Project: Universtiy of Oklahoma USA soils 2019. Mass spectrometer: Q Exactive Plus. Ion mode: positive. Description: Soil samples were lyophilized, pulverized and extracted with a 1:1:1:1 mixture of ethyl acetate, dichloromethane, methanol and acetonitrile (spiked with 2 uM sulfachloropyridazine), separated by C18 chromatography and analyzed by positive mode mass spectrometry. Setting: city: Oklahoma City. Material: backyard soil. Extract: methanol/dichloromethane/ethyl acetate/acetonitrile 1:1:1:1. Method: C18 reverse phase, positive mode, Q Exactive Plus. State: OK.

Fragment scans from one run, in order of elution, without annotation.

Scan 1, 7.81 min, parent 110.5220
strong (>30%): 87.0044 88.0046
medium (5-30%): 69.0453 72.9376 77.9992 96.0095 97.0098 99.0137
weak (<5%): 56.9654 90.9480

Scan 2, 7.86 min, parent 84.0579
strong (>30%): 56.0502 84.0559

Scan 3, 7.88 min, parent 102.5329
strong (>30%): 56.9655 79.0183
medium (5-30%): 70.0131 88.0235

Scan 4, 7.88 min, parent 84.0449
strong (>30%): 84.0448
medium (5-30%): 56.0502

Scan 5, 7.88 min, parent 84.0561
strong (>30%): 56.0501 84.0560

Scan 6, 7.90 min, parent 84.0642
strong (>30%): 56.0502

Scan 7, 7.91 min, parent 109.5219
strong (>30%): 87.0044
medium (5-30%): 69.0454 77.9992 96.0096 98.0139
weak (<5%): 72.9376 86.0070

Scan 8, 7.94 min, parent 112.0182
strong (>30%): 89.0023 98.0075
medium (5-30%): 112.0181
weak (<5%): 77.0134 88.0050 100.0118 107.0129

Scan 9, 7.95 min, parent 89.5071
strong (>30%): 72.0813
medium (5-30%): 58.8975 61.0291 72.0451

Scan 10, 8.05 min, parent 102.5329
strong (>30%): 56.9655 79.0183
medium (5-30%): 70.0131 88.0235

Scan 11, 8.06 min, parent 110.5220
strong (>30%): 87.0044 88.0046 97.0098
medium (5-30%): 69.0452 72.9375 77.9992 96.0095 99.0137
weak (<5%): 83.0609 90.9480

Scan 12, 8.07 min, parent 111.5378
strong (>30%): 88.0046 89.0023 97.0099 98.0075
medium (5-30%): 70.0657
weak (<5%): 71.9356

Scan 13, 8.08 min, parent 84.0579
strong (>30%): 56.0502 84.0559

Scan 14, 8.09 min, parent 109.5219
strong (>30%): 87.0044
medium (5-30%): 69.0453 77.9992 96.0096 98.0138
weak (<5%): 72.9376 86.0068

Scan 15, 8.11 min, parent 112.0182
strong (>30%): 89.0023 98.0076 112.0181
medium (5-30%): 88.0047
weak (<5%): 70.0658 79.9967 101.0117 107.0126

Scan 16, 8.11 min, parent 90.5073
strong (>30%): 72.0813
medium (5-30%): 57.0506 70.0337

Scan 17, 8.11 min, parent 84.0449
strong (>30%): 84.0448
medium (5-30%): 56.0502

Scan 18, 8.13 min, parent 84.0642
strong (>30%): 56.0501
medium (5-30%): 71.0525

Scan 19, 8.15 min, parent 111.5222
strong (>30%): 88.0046 89.0024 97.0098
medium (5-30%): 78.9990 98.0075
weak (<5%): 70.0657

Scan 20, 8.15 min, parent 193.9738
strong (>30%): 58.0658 135.0439
medium (5-30%): 107.0493

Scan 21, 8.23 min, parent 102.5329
strong (>30%): 56.9655 79.0183
medium (5-30%): 70.0131 88.0234
weak (<5%): 60.0451

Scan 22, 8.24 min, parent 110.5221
strong (>30%): 87.0044 88.0046 97.0098
medium (5-30%): 69.0453 77.9994 96.0097
weak (<5%): 70.0657 78.9993 93.0452 99.0137

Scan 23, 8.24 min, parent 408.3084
strong (>30%): 81.0190 94.0265 250.1776
medium (5-30%): 150.0885 164.1042 178.1202 206.1519 221.1749 236.1614 266.1721

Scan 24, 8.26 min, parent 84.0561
strong (>30%): 56.0502 84.0560

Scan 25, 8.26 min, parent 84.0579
strong (>30%): 56.0502 84.0560
weak (<5%): 61.9742 73.0463

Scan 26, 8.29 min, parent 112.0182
strong (>30%): 89.0023 98.0076
medium (5-30%): 112.0181
weak (<5%): 70.0657 100.0108 101.0119

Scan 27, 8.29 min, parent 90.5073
strong (>30%): 72.0813
medium (5-30%): 71.8548 83.4946

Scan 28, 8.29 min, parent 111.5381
strong (>30%): 88.0046 89.0024 97.0098 98.0074
medium (5-30%): 70.0657 70.9606 100.0122
weak (<5%): 55.0551 78.9995

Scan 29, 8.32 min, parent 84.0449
strong (>30%): 84.0448
medium (5-30%): 56.0501

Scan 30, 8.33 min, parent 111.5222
strong (>30%): 88.0046 89.0023 97.0099
medium (5-30%): 70.0657 98.0075 100.0144
weak (<5%): 71.0622

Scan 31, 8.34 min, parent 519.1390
strong (>30%): 73.0473 91.0577 167.0552 299.0610
medium (5-30%): 114.0734 149.0447 266.9984 281.0503 283.0298 344.9760

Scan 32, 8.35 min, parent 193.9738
strong (>30%): 135.0440
medium (5-30%): 58.0658 107.0493
weak (<5%): 176.0701

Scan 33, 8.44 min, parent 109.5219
strong (>30%): 87.0044
medium (5-30%): 69.0452 72.9377 74.9981 77.9991 96.0097 98.0138
weak (<5%): 90.9480 93.0450

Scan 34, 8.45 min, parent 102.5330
strong (>30%): 56.9655 79.0183
medium (5-30%): 70.0131 88.0237
weak (<5%): 59.0611 60.0451

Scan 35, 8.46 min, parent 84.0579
strong (>30%): 56.0501 84.0560
weak (<5%): 57.0534 71.9136

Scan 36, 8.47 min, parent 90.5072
strong (>30%): 72.0814
weak (<5%): 70.0658 77.9694

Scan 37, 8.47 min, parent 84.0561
strong (>30%): 56.0501 84.0560

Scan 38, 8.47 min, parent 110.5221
strong (>30%): 87.0044 88.0046 97.0098
medium (5-30%): 69.0453
weak (<5%): 70.0656 77.9990 78.9993 93.0450 96.0098

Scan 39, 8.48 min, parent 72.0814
strong (>30%): 55.0549 72.0813
medium (5-30%): 57.0580
weak (<5%): 55.0185

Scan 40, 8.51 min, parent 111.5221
strong (>30%): 88.0046 89.0023 97.0098
medium (5-30%): 70.0656 98.0076 100.0144

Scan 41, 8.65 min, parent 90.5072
strong (>30%): 72.0813
medium (5-30%): 70.0658
weak (<5%): 69.9505 72.0451

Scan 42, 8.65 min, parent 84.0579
strong (>30%): 56.0501 84.0560
medium (5-30%): 57.0535
weak (<5%): 61.9122

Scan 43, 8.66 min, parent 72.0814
strong (>30%): 55.0550 72.0813
medium (5-30%): 57.0581
weak (<5%): 52.4428 53.0394 55.0185 56.0500

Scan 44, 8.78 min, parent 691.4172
strong (>30%): 691.4141
medium (5-30%): 86.0966 219.1738
weak (<5%): 82.0583 86.8825 102.1215 544.2173 586.7026

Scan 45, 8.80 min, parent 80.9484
strong (>30%): 54.0346 80.9483
medium (5-30%): 79.0548

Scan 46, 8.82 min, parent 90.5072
strong (>30%): 72.0813
medium (5-30%): 70.0657 87.0585
weak (<5%): 83.9119

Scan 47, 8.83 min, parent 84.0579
strong (>30%): 56.0502 84.0561
medium (5-30%): 57.0535
weak (<5%): 67.9603

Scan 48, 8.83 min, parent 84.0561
strong (>30%): 56.0502 84.0560
medium (5-30%): 57.0535

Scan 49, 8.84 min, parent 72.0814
strong (>30%): 55.0550 72.0813
medium (5-30%): 57.0581
weak (<5%): 53.0394 55.0186

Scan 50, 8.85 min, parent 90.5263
strong (>30%): 72.0813
medium (5-30%): 71.0406

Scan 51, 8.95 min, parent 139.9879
strong (>30%): 57.9354 74.0969 116.9720 139.9877
medium (5-30%): 98.0720 98.9616 122.0714
weak (<5%): 57.0454 99.0556

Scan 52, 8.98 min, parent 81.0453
strong (>30%): 54.0345 81.0452
medium (5-30%): 79.0548
weak (<5%): 53.9983

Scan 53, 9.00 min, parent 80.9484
strong (>30%): 54.0345
medium (5-30%): 79.0549 80.9483

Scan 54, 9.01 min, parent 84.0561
strong (>30%): 56.0502 57.0535 84.0560
weak (<5%): 52.9961

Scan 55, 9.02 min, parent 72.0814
strong (>30%): 55.0550 72.0813
medium (5-30%): 57.0580
weak (<5%): 53.0393 55.0186 56.0502

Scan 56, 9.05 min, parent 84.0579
strong (>30%): 56.0502 57.0535 84.0560
medium (5-30%): 69.8836
weak (<5%): 59.0574 62.9280 67.0298

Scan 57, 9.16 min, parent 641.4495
strong (>30%): 477.3185 641.4492
medium (5-30%): 85.0289 153.0543 171.0649 205.1698 317.1841 335.1943 365.1924 388.2467

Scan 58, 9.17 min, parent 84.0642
strong (>30%): 56.0502 57.0535 84.0639
weak (<5%): 72.0096

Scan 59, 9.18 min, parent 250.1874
strong (>30%): 56.9655 209.1608 218.1663
medium (5-30%): 73.0831

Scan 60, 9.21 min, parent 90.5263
strong (>30%): 72.0813
medium (5-30%): 65.0393 72.0452
